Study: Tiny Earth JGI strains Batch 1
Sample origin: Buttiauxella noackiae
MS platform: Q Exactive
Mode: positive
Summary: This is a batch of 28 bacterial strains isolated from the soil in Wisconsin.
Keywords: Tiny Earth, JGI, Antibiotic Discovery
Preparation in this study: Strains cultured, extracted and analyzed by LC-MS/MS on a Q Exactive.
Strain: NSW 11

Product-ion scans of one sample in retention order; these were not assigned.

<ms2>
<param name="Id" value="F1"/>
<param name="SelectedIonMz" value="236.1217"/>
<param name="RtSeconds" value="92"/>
<productMz>110.074 70.067 191.976 132.961 166.065 162.106 207.129 150.972 149.027 136.079 98.978 217.113 86.099 211.149 188.075 205.992 57.072 73.049 172.996 225.048 195.117 84.083 146.063 202.185 82.055 138.069 146.977 184.997 207.060 164.988 116.989 225.071 163.022 120.084 197.133 91.060</productMz>
<rel>999 782 390 364 235 224 198 178 171 147 144 120 113 107 98 93 93 86 85 84 83 82 80 76 71 71 67 66 65 64 61 61 60 60 58 58</rel>
</ms2>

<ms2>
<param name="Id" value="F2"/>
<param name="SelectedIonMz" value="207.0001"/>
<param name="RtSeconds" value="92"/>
<productMz>98.978 132.961 116.989 70.067 191.976 110.074 150.972 146.063 163.022 188.075 149.027 177.011 146.977 166.065 131.005 172.996 135.000 136.079 177.038 130.985 162.106 145.001 187.012 176.988 57.072 119.022 181.033 73.031 86.099 202.185 144.084 161.033 118.068 149.964 173.965 184.997</productMz>
<rel>999 682 484 382 328 315 298 260 179 163 119 111 102 94 89 83 79 79 77 72 72 70 68 65 62 60 60 58 57 57 54 54 53 53 52 50</rel>
</ms2>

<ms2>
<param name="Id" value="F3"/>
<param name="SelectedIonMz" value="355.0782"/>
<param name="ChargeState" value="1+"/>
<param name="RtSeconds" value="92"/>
<productMz>91.060 73.049 285.017 355.079 70.068 299.069 149.027 110.074 103.078 84.083 98.987 129.106 115.090 235.125 86.099 286.017 167.060 57.072 244.135 71.088 269.005 149.049 239.101 287.013 156.081 98.978 212.145 300.069 72.083 297.048 183.154 102.094 104.995 85.104 187.000 257.107</productMz>
<rel>999 908 717 695 530 338 277 230 219 208 180 174 173 172 170 168 146 127 125 122 115 110 108 88 88 85 82 80 80 72 67 67 65 63 61 60</rel>
</ms2>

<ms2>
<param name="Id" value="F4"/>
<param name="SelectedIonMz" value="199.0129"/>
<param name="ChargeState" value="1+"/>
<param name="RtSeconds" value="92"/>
<productMz>98.978 132.961 116.989 191.976 70.067 150.972 146.063 110.074 163.022 188.075 177.011 120.084 149.027 146.977 134.999 131.005 172.996 166.065 177.038 73.031 159.000 145.001 169.101 161.033 181.033 136.079 187.012 130.985 173.965 119.022 121.010 184.996 162.106 176.988 57.072 86.099</productMz>
<rel>999 609 482 335 310 276 242 207 182 166 138 126 108 103 87 80 77 73 73 66 65 63 62 61 61 59 59 58 56 55 54 54 51 51 50 48</rel>
</ms2>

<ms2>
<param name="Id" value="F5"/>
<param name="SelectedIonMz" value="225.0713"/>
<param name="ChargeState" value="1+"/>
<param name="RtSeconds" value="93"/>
<productMz>110.074 70.067 132.961 98.978 191.976 150.972 146.063 116.989 166.065 162.106 149.027 188.075 136.079 207.129 131.005 57.072 146.977 86.099 163.022 118.068 172.997 73.049 217.113 149.016 195.117 211.149 164.988 177.011 84.083 205.992 149.965 202.185 102.094 120.084 138.069 173.965</productMz>
<rel>999 933 799 621 473 385 350 285 214 200 189 171 160 159 142 132 129 126 116 116 110 106 103 102 101 97 93 92 91 87 87 86 74 72 72 70</rel>
</ms2>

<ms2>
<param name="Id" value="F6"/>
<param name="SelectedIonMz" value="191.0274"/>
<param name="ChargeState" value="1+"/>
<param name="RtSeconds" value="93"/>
<productMz>98.978 132.961 116.989 70.067 150.972 146.063 163.022 110.074 188.075 120.084 177.011 149.027 146.977 135.000 159.000 131.005 119.022 73.031 172.996 177.038 169.101 57.072 121.011 145.001 181.033 130.985 161.033 176.989 136.079 166.065 86.099 187.012 101.011 173.965 161.016 69.072</productMz>
<rel>999 398 376 204 156 137 118 107 87 74 73 67 56 51 50 48 48 46 42 40 40 39 35 35 34 33 33 33 32 32 31 31 30 29 28 28</rel>
</ms2>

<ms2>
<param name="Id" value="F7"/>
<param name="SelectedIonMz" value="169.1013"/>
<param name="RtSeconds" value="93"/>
<productMz>98.978 116.989 132.961 150.972 163.022 159.000 149.027 146.063 70.067 120.083 134.999 161.033 146.977 131.004 161.015 110.074 119.022 169.101 73.031 101.011 112.994 102.971 145.001 140.964 158.977 69.072 121.010 57.072 130.985 118.068 86.099 99.981 136.079 90.950 130.966 159.026</productMz>
<rel>999 389 338 152 131 129 116 107 94 77 56 54 53 43 43 43 41 37 36 29 28 28 25 25 24 24 24 23 23 23 23 22 22 22 21 21</rel>
</ms2>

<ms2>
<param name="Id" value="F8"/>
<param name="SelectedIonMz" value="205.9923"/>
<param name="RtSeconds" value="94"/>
<productMz>98.978 132.961 116.989 191.976 70.067 150.972 146.063 110.074 188.075 163.022 177.011 149.027 146.977 131.005 172.996 166.065 135.000 177.038 136.079 130.985 176.988 184.997 145.001 149.016 187.012 181.033 73.031 162.106 173.965 159.000 86.099 205.992 202.185 195.117 161.033 149.964</productMz>
<rel>999 661 481 388 337 315 298 261 200 193 125 119 114 97 95 88 88 80 79 76 73 71 70 68 68 66 65 64 63 61 61 61 60 59 58 56</rel>
</ms2>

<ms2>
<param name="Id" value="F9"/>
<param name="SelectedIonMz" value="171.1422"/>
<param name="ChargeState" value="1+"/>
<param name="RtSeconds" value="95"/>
<productMz>98.978 116.989 132.961 150.972 163.022 159.000 70.067 146.063 149.027 120.083 134.999 146.977 119.022 161.033 131.004 161.015 110.074 169.101 73.031 101.011 112.994 121.010 102.971 130.985 136.079 145.001 69.072 90.950 57.072 158.977 118.068 86.099 130.966 99.981</productMz>
<rel>999 413 347 154 126 110 98 94 89 72 56 48 47 47 45 43 41 36 32 30 29 27 25 25 24 24 23 23 23 23 21 21 21 21</rel>
</ms2>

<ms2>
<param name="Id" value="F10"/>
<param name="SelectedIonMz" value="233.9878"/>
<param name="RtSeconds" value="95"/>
<productMz>70.067 110.074 132.962 191.976 98.978 149.027 166.065 150.972 136.079 162.106 207.129 86.099 211.149 116.989 57.072 195.117 73.049 217.113 225.048 205.993 188.075 172.997 84.083 146.064 164.988 163.022 202.185 207.060 146.977 120.084 184.997 98.063 131.005 225.071 181.101 138.069</productMz>
<rel>999 974 507 441 357 222 221 211 191 186 171 156 148 140 134 122 121 117 114 113 108 107 105 101 98 89 86 85 85 84 84 83 81 81 73 72</rel>
</ms2>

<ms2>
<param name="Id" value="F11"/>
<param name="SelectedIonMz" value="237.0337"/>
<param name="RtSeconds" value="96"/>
<productMz>235.124 110.074 70.067 191.976 132.961 150.972 166.065 162.106 207.129 136.079 149.027 98.978 211.149 202.185 86.099 217.113 225.048 57.072 172.997 73.049 225.071</productMz>
<rel>999 191 169 94 91 44 43 39 39 37 37 36 36 28 25 25 25 23 22 20 20</rel>
</ms2>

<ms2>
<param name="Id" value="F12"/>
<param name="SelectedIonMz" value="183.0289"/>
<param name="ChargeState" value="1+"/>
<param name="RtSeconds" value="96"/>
<productMz>98.978 116.989 132.961 150.972 163.022 70.067 146.063 177.011 149.027 120.084 134.999 159.000 146.977 131.005 172.996 161.033 110.074 119.022 177.038 169.101 161.016 181.033 173.965 176.988 73.031 130.985 121.010 145.001 57.072 136.079 101.011 174.973 69.072 149.016 112.994 159.027</productMz>
<rel>999 435 381 185 140 123 114 111 83 75 72 71 56 52 51 49 48 47 46 42 41 40 38 38 31 31 31 31 30 30 29 29 28 27 26 26</rel>
</ms2>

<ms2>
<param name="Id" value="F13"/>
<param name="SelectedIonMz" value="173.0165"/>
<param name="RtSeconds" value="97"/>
<productMz>98.978 116.989 132.961 150.972 163.022 149.027 159.000 70.067 146.063 134.999 120.084 131.005 146.977 161.033 119.022 161.016 169.101 73.031 110.074 112.994 130.985 69.072 57.072 101.011 145.001 136.079 121.010 102.971 86.099 118.068 99.981 149.016 90.950 140.964 158.977 130.966</productMz>
<rel>999 434 330 176 126 108 101 100 96 76 70 49 47 47 44 40 38 36 32 30 27 26 26 25 25 25 24 23 22 22 22 22 22 21 21 21</rel>
</ms2>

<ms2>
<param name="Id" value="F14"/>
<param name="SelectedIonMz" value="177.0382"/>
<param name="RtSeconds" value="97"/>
<productMz>98.978 116.989 132.961 150.972 163.022 149.027 146.063 70.067 159.000 134.999 120.084 119.022 146.977 131.005 161.033 161.016 172.996 73.031 169.101 177.038 110.074 145.001 173.965 57.072 101.011 130.985 112.994 121.010 69.072 86.099 174.973 102.971 136.079 90.950 99.981 158.977</productMz>
<rel>999 429 321 180 122 108 103 102 78 71 63 49 47 44 43 43 43 41 41 37 32 29 29 28 27 27 26 26 26 25 25 24 23 23 21 20</rel>
</ms2>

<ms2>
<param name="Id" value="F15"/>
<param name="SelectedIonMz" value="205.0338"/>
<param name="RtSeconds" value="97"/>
<productMz>98.978 132.961 116.989 191.976 150.972 146.063 70.067 188.075 163.022 110.074 149.027 177.011 135.000 146.977 172.996 131.005 130.985 177.038 176.989 187.012 119.022 136.079 181.033 145.001 184.997 161.016 57.072 149.016 118.068 86.099 161.033 173.965 144.084 164.988 149.964 202.185</productMz>
<rel>999 595 500 339 300 271 241 176 160 123 109 106 91 90 88 88 76 75 71 69 64 63 61 58 58 57 57 56 55 52 51 49 48 48 47 47</rel>
</ms2>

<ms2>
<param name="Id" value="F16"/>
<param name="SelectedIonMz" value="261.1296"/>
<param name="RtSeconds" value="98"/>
<productMz>235.125 110.074 70.068 261.130 136.079 236.128 191.976 73.049 149.027 132.962 166.065 91.060 254.167 162.107 195.118 251.156 84.083 57.072 225.048 207.129 120.084 86.099 239.101 98.978 225.071 107.052 103.078 207.060 150.973 71.088 235.175 209.134 181.102 98.063 245.134 82.055</productMz>
<rel>999 371 349 112 110 94 82 81 81 73 68 64 61 59 58 55 55 54 52 49 43 42 39 37 36 35 34 34 33 32 31 31 30 30 29 29</rel>
</ms2>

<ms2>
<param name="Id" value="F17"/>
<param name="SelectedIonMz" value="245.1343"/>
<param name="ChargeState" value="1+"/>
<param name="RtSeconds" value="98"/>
<productMz>235.124 70.068 110.074 191.976 132.962 236.128 149.027 136.079 150.973 225.048 211.149 98.978 73.049 166.065 57.072 86.099 84.083 162.107 225.071 195.118 239.101 207.129 217.113 91.060 120.084 207.060 146.064 181.101 205.993 172.997 209.133 103.078 235.175 245.134 188.075 71.088</productMz>
<rel>999 283 255 165 154 107 94 85 75 67 62 61 58 56 53 49 45 45 44 43 41 40 39 39 39 39 38 37 37 34 34 33 32 31 30 29</rel>
</ms2>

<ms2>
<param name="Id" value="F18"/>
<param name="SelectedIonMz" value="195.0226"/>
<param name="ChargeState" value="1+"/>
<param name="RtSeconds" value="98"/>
<productMz>98.978 132.961 116.989 191.976 150.972 146.063 70.067 163.022 188.075 177.011 149.027 120.084 146.977 135.000 172.996 131.005 181.033 110.074 119.022 159.000 130.985 161.016 145.001 177.038 176.988 161.033 187.012 169.101 57.072 184.997 136.079 121.011 73.031 173.965 86.099 149.964</productMz>
<rel>999 539 469 283 256 227 200 185 156 119 106 98 92 83 78 75 68 66 65 58 58 57 57 57 53 51 50 49 49 48 47 46 46 43 43 42</rel>
</ms2>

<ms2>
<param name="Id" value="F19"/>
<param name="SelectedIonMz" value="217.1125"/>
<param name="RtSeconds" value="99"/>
<productMz>132.962 98.978 146.064 191.976 70.067 150.972 116.989 188.075 163.022 110.074 149.027 146.977 131.005 177.011 136.079 172.997 118.068 149.016 211.149 144.084 57.072 86.099 145.001 187.013 181.033 205.992 181.101 164.988 184.997 195.117 149.965 202.185 173.965 84.083 191.027 135.000</productMz>
<rel>999 939 702 668 609 534 423 351 304 291 248 211 175 162 161 156 149 147 144 143 137 136 135 125 121 120 119 118 114 114 111 107 102 99 95 95</rel>
</ms2>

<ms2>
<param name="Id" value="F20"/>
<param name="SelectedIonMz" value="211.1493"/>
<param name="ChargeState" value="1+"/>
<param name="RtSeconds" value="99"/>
<productMz>98.978 132.961 116.989 191.976 146.063 150.972 70.067 188.075 163.022 149.027 110.074 177.011 131.005 146.977 135.000 177.038 172.997 145.001 149.016 187.012 181.033 136.079 184.997 176.989 118.068 205.992 211.149 57.072 86.099 144.084 119.022 195.117 173.965 164.988 161.033 149.965</productMz>
<rel>999 691 525 418 367 349 287 231 199 148 136 123 112 108 107 100 87 86 84 80 79 78 75 73 72 70 70 70 70 68 67 63 62 61 61 59</rel>
</ms2>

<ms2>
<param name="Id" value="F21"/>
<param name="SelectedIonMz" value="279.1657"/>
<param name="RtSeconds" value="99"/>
<productMz>70.068 235.125 110.074 136.079 261.130 149.027 73.049 195.118 254.167 91.060 251.156 84.083 57.072 120.084 107.052 103.078 86.099 98.063 115.090 236.128 245.134 166.065 71.088 191.976 239.101 129.106 104.995 98.987 156.081 98.978 244.175 69.072 162.107 155.085 181.102 136.065</productMz>
<rel>999 783 731 438 402 271 270 246 218 216 175 167 160 158 153 125 125 124 121 119 115 105 100 98 97 92 92 90 88 88 88 84 78 77 77 69</rel>
</ms2>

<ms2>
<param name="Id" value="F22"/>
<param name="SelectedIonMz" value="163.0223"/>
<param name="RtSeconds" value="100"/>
<productMz>98.978 116.989 132.961 159.000 163.022 150.972 149.027 70.067 146.063 120.084 135.000 161.033 131.005 119.022 146.977 161.016 101.011 73.031 102.971 56.967 112.994 69.072 86.099 57.072 99.981</productMz>
<rel>999 368 257 99 93 89 72 68 64 50 47 37 37 37 34 34 27 26 24 23 22 22 22 22 21</rel>
</ms2>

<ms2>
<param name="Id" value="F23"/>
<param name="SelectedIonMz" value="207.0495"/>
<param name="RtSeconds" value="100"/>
<productMz>98.978 132.961 116.989 191.976 150.972 146.063 70.067 163.022 188.075 149.027 177.011 135.000 146.977 110.074 131.005 172.996 177.038 145.001 176.989 181.033 136.079 187.012 130.985 149.016 161.033 184.997 86.099 119.022 57.072 149.964 161.016 144.084 118.068 173.965 73.031 164.988</productMz>
<rel>999 659 495 366 333 292 225 188 181 128 127 111 103 100 95 92 88 77 76 75 74 72 70 61 61 59 58 58 58 57 54 54 54 52 49 49</rel>
</ms2>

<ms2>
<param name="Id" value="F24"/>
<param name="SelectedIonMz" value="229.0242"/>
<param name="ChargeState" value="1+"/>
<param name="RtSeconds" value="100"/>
<productMz>132.962 98.978 70.067 191.976 150.972 116.989 110.074 149.027 136.079 211.149 188.075 86.099 131.005 163.022 57.072 146.064 195.117 172.997 225.048 205.993 149.016 149.965 146.977 73.049 184.997 177.011 164.988 84.083 225.071 202.185 207.060 209.133 120.084 197.133 69.072 197.076</productMz>
<rel>999 658 623 610 505 320 315 232 183 169 154 147 147 137 137 136 135 134 131 119 118 117 114 112 110 106 106 103 101 101 98 92 86 86 85 84</rel>
</ms2>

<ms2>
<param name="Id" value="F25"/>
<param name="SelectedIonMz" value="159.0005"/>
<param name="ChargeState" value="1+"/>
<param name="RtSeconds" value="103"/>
<productMz>98.978 116.989 132.961 159.000 150.972 149.027 146.063 70.067 134.999 120.084 119.022 131.004 146.977 101.011 102.971 112.994 99.981 73.031 140.964 56.967 57.072</productMz>
<rel>999 382 259 130 91 80 67 54 51 49 39 34 33 27 26 23 22 21 20 20 20</rel>
</ms2>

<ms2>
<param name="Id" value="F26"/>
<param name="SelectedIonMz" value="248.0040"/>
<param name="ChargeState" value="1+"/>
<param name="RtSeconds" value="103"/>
<productMz>235.125 70.068 110.074 191.976 132.962 149.027 136.079 225.048 150.973 73.049 98.978 57.072 84.083 86.099 211.149 195.118 91.060 209.133 207.060 239.101 236.128 225.071 164.989 172.997 166.065 235.175 120.084 103.078 107.052 71.088 146.977 181.102 69.072 91.057 245.134 131.005</productMz>
<rel>999 702 436 407 374 262 262 187 184 178 165 155 138 136 123 120 117 116 116 114 111 111 100 98 97 97 95 88 87 85 84 84 76 75 75 72</rel>
</ms2>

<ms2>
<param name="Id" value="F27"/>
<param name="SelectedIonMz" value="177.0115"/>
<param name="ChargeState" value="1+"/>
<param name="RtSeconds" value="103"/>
<productMz>98.978 116.989 132.961 150.972 177.011 149.027 163.022 146.063 70.067 159.000 134.999 120.084 119.022 73.031 131.005 146.977 161.033 172.996 169.101 161.016 57.072 112.994 69.072 130.985 145.001 121.010 101.011 174.973 173.965 90.950 102.971 86.099 118.068 110.074 99.981</productMz>
<rel>999 470 311 167 120 112 111 102 95 79 71 61 50 42 41 41 40 39 39 32 30 27 26 26 26 25 25 25 24 24 24 23 23 23 21</rel>
</ms2>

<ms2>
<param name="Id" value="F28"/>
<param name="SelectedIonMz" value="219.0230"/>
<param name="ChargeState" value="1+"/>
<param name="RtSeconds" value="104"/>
<productMz>132.961 98.978 146.063 191.976 70.067 150.972 116.989 188.075 110.074 149.027 146.977 163.022 131.005 136.079 118.068 177.011 211.149 86.099 144.084 172.997 57.072 149.016 187.012 184.997 145.001 205.992 149.964 195.117 164.988 84.083 181.101 135.000 191.027 120.084 173.965 209.133</productMz>
<rel>999 885 705 661 538 528 407 390 215 206 187 176 168 163 159 155 149 140 135 135 128 125 124 120 115 110 110 106 103 98 85 85 85 84 84 83</rel>
</ms2>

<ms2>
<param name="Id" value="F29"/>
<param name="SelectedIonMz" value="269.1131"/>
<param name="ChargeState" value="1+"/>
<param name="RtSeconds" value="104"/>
<productMz>70.068 235.125 110.074 261.130 136.079 73.049 149.027 84.083 254.167 57.072 91.060 120.084 195.118 191.976 132.962 251.156 107.052 239.101 236.128 98.063 86.099 235.175 103.078 181.102 98.978 245.134 166.065 156.081 71.088 129.106 269.113 115.090 98.987 91.057 69.072 155.085</productMz>
<rel>999 899 698 464 438 256 253 199 199 192 191 190 178 170 162 157 151 137 127 126 119 118 112 110 103 102 99 97 97 93 87 86 84 82 75 75</rel>
</ms2>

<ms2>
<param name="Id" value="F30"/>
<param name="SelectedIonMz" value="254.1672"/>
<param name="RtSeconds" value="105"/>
<productMz>235.125 70.068 110.074 136.079 149.027 73.049 191.976 132.962 225.048 254.167 91.060 57.072 84.083 251.156 239.101 195.118 86.099 225.071 120.084 207.060 103.078 235.175 107.052 209.134 98.978 150.973 71.088 166.065 91.057 98.063 69.072 181.102 129.106 236.128 142.985 199.013</productMz>
<rel>999 937 621 388 345 338 323 280 230 228 218 206 198 185 174 169 155 154 148 144 141 137 137 133 132 121 118 109 107 106 103 102 101 100 98 97</rel>
</ms2>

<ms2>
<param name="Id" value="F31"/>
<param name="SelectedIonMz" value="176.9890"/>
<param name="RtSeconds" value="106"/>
<productMz>98.978 116.989 132.961 150.972 70.067 146.063 163.022 149.027 135.000 159.000 120.084 119.022 131.005 146.977 73.031 161.033 169.101 172.996 161.016 57.072 176.988 101.011 112.994 121.011 145.001 90.950 130.985 69.072 86.099 118.068 173.965 102.971 110.074 99.981</productMz>
<rel>999 430 295 144 100 95 90 88 74 60 54 48 42 38 35 32 31 31 29 28 28 26 25 25 25 24 24 24 23 23 23 22 21 20</rel>
</ms2>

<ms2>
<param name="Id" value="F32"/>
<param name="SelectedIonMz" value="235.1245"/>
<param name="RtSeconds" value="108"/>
<productMz>70.067 235.124 191.976 132.962 110.074 149.027 98.978 150.972 136.079 188.075 146.064 86.099 57.072 211.149 209.133 225.048 116.989 84.083 73.049 172.997 205.993 163.022 195.117 207.060 164.988 225.071 184.997 202.185 146.978 226.160 155.074 103.078 181.101 69.072 142.985 199.013</productMz>
<rel>999 885 874 788 487 428 407 402 352 288 251 239 226 222 219 196 195 194 186 182 181 180 173 154 153 152 151 150 148 141 131 130 127 126 126 125</rel>
</ms2>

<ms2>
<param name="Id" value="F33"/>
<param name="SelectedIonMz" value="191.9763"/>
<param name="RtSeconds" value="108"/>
<productMz>98.978 116.989 132.961 191.976 150.972 146.063 163.022 70.067 188.075 177.011 135.000 149.027 146.977 120.084 159.000 119.022 131.005 169.101 172.996 177.038 181.033 161.033 130.985 145.001 121.011 187.012 176.988 161.016 110.074 173.965 73.031 144.084 184.997 86.099 149.016 149.964</productMz>
<rel>999 482 462 250 225 193 180 156 143 136 92 80 78 70 67 63 63 63 62 56 55 54 45 45 43 42 39 39 39 38 36 36 35 35 34 33</rel>
</ms2>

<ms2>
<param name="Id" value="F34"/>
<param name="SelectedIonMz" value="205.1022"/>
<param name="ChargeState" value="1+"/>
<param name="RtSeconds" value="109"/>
<productMz>98.978 132.961 116.989 191.976 146.063 150.972 70.067 188.075 163.022 177.011 149.027 135.000 172.996 146.977 131.005 177.038 181.033 130.985 110.074 176.989 145.001 187.012 119.022 159.000 136.079 161.033 184.997 144.084 149.016 86.099 118.068 149.964 164.988 173.965 57.072 195.117</productMz>
<rel>999 559 490 337 290 269 212 186 170 151 105 103 82 81 81 79 67 67 64 64 60 58 58 58 57 56 55 55 53 50 49 48 46 46 45 44</rel>
</ms2>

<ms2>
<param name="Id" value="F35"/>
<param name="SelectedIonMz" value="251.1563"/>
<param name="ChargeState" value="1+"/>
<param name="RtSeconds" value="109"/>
<productMz>70.068 235.125 110.074 191.976 136.079 132.962 149.027 73.049 57.072 209.134 84.083 225.048 251.156 91.060 86.099 195.118 225.071 239.101 150.973 120.084 103.078 98.978 226.160 207.060 172.997 166.065 235.175 211.149 107.052 71.088 155.074 245.134 69.072 125.074 91.057 236.128</productMz>
<rel>999 741 579 454 364 352 345 296 241 229 216 192 192 191 188 179 167 167 160 152 149 144 143 138 125 122 120 118 117 116 113 112 110 108 107 107</rel>
</ms2>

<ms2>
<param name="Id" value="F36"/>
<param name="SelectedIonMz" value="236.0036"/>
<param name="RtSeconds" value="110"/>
<productMz>70.068 191.976 132.962 110.074 149.027 150.973 98.978 136.079 188.075 209.133 86.099 57.072 146.064 211.149 225.048 84.083 73.049 205.993 172.997 226.160 207.060 116.989 146.978 225.071 163.022 195.118 181.102 120.084 184.997 197.133 91.060 164.988 104.995 71.088 69.072 155.074</productMz>
<rel>999 835 756 482 402 370 340 338 265 264 244 231 230 230 219 192 188 181 179 163 154 149 140 138 138 134 132 132 131 129 127 126 123 115 114 113</rel>
</ms2>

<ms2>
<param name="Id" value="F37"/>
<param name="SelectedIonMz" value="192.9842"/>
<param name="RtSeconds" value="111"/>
<productMz>98.978 116.989 132.961 150.972 146.063 177.011 163.022 188.075 70.067 135.000 149.027 120.084 146.977 131.005 119.022 172.996 177.038 159.000 181.033 161.033 176.989 169.101 130.985 187.012 73.031 161.016 184.997 145.001 173.965 121.011 110.074 149.016 57.072 136.079 86.099 101.011</productMz>
<rel>999 462 420 209 180 147 145 144 140 95 83 83 68 66 63 62 60 59 54 54 47 46 46 43 40 40 39 37 37 37 36 36 35 33 33 33</rel>
</ms2>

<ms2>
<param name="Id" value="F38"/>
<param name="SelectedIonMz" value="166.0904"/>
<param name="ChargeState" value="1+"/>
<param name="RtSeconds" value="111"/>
<productMz>98.978 116.989 132.961 150.972 163.022 159.000 146.063 149.027 70.067 120.084 134.999 161.033 161.016 146.977 119.022 131.004 102.971 73.031 101.011 112.994 140.964 121.010 145.001 158.977 130.985 99.981</productMz>
<rel>999 406 305 127 120 115 102 99 68 60 60 49 48 45 42 40 28 27 27 25 24 23 23 23 21 21</rel>
</ms2>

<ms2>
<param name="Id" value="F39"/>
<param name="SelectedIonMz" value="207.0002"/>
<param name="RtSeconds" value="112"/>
<productMz>98.978 132.961 116.989 191.976 150.972 146.063 70.067 188.075 163.022 177.011 149.027 135.000 146.977 177.038 172.996 110.074 131.005 145.001 181.033 187.012 119.022 130.985 136.079 161.033 73.031 86.099 57.072 118.068 176.988 149.016 144.084 184.997 173.965 149.964 159.000 161.016</productMz>
<rel>999 508 458 297 257 256 202 170 157 112 103 91 80 74 73 68 67 62 62 58 58 57 57 56 52 51 51 51 50 48 47 46 42 42 41 40</rel>
</ms2>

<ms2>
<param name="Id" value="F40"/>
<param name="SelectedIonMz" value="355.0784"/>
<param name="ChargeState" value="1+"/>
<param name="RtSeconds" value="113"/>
<productMz>91.060 73.049 285.017 355.078 70.068 299.069 149.027 103.078 110.074 286.017 98.987 84.083 57.072 167.060 129.106 86.099 115.090 71.088 149.049 287.013 239.101 118.975 98.978 300.069 244.135 72.083 225.048 268.985 212.145 269.005 156.081 74.049 80.950 85.104 104.995 223.069</productMz>
<rel>999 899 681 540 420 255 224 198 170 157 150 142 125 124 120 118 114 97 94 94 90 81 77 73 73 65 63 62 60 59 56 55 54 52 51 49</rel>
</ms2>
